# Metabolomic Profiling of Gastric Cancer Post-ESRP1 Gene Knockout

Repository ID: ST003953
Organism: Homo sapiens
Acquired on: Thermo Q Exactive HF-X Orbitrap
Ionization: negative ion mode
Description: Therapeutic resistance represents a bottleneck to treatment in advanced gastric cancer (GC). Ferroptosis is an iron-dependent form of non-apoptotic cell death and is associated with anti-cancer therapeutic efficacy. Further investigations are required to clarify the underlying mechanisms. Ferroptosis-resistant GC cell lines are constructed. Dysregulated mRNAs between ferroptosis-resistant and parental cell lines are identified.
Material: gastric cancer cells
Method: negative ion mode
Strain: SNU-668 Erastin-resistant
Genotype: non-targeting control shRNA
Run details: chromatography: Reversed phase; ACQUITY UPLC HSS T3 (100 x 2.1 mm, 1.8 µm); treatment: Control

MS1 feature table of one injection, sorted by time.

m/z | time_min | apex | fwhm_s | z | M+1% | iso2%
273.0546 | 1.67 | 4.5e5 | 8 | 1 | 15 | -
294.1095 | 1.67 | 3.3e5 | 7 | - | - | -
227.0613 | 1.68 | 1.1e6 | 8 | - | - | -
104.0342 | 1.68 | 7.6e5 | 16 | - | - | -
253.0643 | 1.68 | 3.3e5 | 9 | - | - | -
237.0902 | 1.68 | 1.6e6 | 10 | - | - | -
128.0343 | 1.69 | 1.4e6 | 3 | 1 | 9 | -
133.0133 | 1.69 | 1.3e6 | 24 | - | - | -
289.9443 | 1.69 | 3.3e5 | 13 | - | - | -
131.0452 | 1.70 | 1.2e6 | 7 | - | - | -
152.0757 | 1.70 | 4.5e5 | 8 | - | - | -
176.0380 | 1.70 | 3.2e5 | 9 | - | - | -
117.0547 | 1.70 | 2.9e5 | 11 | - | - | -
171.0072 | 1.71 | 5.3e5 | 17 | - | - | -
168.0960 | 1.71 | 2.9e5 | 7 | - | - | -
89.0395 | 1.71 | 6.9e5 | 1 | - | - | -
257.9943 | 1.71 | 5.1e5 | 14 | - | - | -
238.0039 | 1.71 | 4.9e5 | 9 | - | - | -
90.9868 | 1.72 | 6.1e5 | 1 | - | - | -
80.9738 | 1.72 | 2.0e6 | 1 | - | - | -
164.0312 | 1.72 | 2.9e5 | 3 | - | - | -
90.9860 | 1.73 | 6.0e5 | 2 | - | - | -
248.0328 | 1.73 | 7.4e5 | 9 | 1 | 14 | -
351.1321 | 1.73 | 4.9e5 | 6 | - | - | -
259.9915 | 1.73 | 4.3e5 | 12 | - | - | -
232.0588 | 1.74 | 3.7e6 | 9 | 1 | 14 | -
104.9528 | 1.74 | 1.6e6 | 7 | - | - | -
128.0343 | 1.74 | 1.5e6 | 36 | - | - | -
147.0443 | 1.74 | 1.0e6 | 8 | - | - | -
268.0232 | 1.74 | 7.3e5 | 11 | - | - | -
278.0519 | 1.74 | 5.8e5 | 11 | - | - | -
331.1621 | 1.74 | 4.5e5 | 8 | - | - | -
92.0243 | 1.74 | 2.9e5 | 14 | - | - | -
222.0299 | 1.75 | 2.6e6 | 9 | 1 | 10 | 35
115.0198 | 1.75 | 4.2e5 | 14 | - | - | -
284.0303 | 1.75 | 3.8e5 | 8 | - | - | -
115.9197 | 1.76 | 7.6e5 | 32 | - | - | -
90.9870 | 1.76 | 6.0e5 | 1 | - | - | -
243.0620 | 1.77 | 9.0e5 | 14 | - | - | -
276.0851 | 1.77 | 7.4e5 | 7 | 1 | 16 | -
